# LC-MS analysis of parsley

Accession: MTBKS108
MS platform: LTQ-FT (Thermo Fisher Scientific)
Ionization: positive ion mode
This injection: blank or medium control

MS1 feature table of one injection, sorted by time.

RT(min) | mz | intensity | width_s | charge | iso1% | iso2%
41.86 | 526.187 | 6.0e3 | 56 | - | - | -
41.86 | 613.882 | 4.9e3 | 49 | - | - | -
41.90 | 526.196 | 6.2e3 | 14 | - | - | -
41.90 | 650.004 | 5.8e3 | 14 | - | - | -
41.94 | 581.584 | 6.8e3 | 14 | - | - | -
41.94 | 287.221 | 4.9e3 | 48 | 1 | 27 | -
41.94 | 480.440 | 4.2e3 | 11 | - | - | -
41.97 | 581.564 | 6.9e3 | 33 | - | - | -
41.97 | 649.979 | 5.8e3 | 24 | - | - | -
41.97 | 613.873 | 4.7e3 | 40 | - | - | -
42.13 | 287.221 | 4.8e3 | 40 | - | - | -
42.17 | 249.206 | 8.8e3 | 54 | - | - | -
42.17 | 480.427 | 4.4e3 | 54 | - | - | -
42.29 | 648.379 | 5.3e3 | 17 | 1 | 33 | -
42.33 | 199.988 | 4.4e3 | 31 | - | - | -
42.41 | 650.025 | 5.5e3 | 14 | - | - | -
42.52 | 480.433 | 4.7e3 | 14 | - | - | -
42.56 | 249.206 | 7.1e3 | 18 | 1 | 21 | -
42.56 | 198.185 | 4.2e3 | 93 | - | - | -
42.60 | 581.607 | 6.1e3 | 25 | - | - | -
42.60 | 526.215 | 5.7e3 | 16 | - | - | -
42.64 | 526.192 | 7.1e3 | 41 | - | - | -
42.64 | 649.997 | 6.9e3 | 63 | - | - | -
42.64 | 581.582 | 6.8e3 | 21 | - | - | -
42.64 | 613.888 | 5.0e3 | 72 | - | - | -
42.64 | 736.665 | 4.7e3 | 27 | - | - | -
42.64 | 552.500 | 4.4e3 | 68 | - | - | -
42.71 | 324.207 | 1.0e4 | 93 | - | - | -
42.83 | 188.127 | 6.6e3 | 7 | - | - | -
42.90 | 526.201 | 5.8e3 | 22 | - | - | -
42.94 | 649.985 | 6.8e3 | 42 | - | - | -
42.94 | 736.653 | 5.5e3 | 25 | - | - | -
42.94 | 1381.183 | 5.3e3 | 45 | - | - | -
42.94 | 690.614 | 4.9e3 | 25 | - | - | -
42.98 | 480.437 | 5.3e3 | 41 | - | - | -
42.98 | 692.405 | 5.2e3 | 16 | 1 | 52 | -
42.98 | 287.221 | 4.9e3 | 25 | - | - | -
42.98 | 1104.957 | 4.4e3 | 18 | - | - | -
43.01 | 375.248 | 8.0e3 | 13 | 1 | 25 | -
43.01 | 736.673 | 4.6e3 | 22 | - | - | -
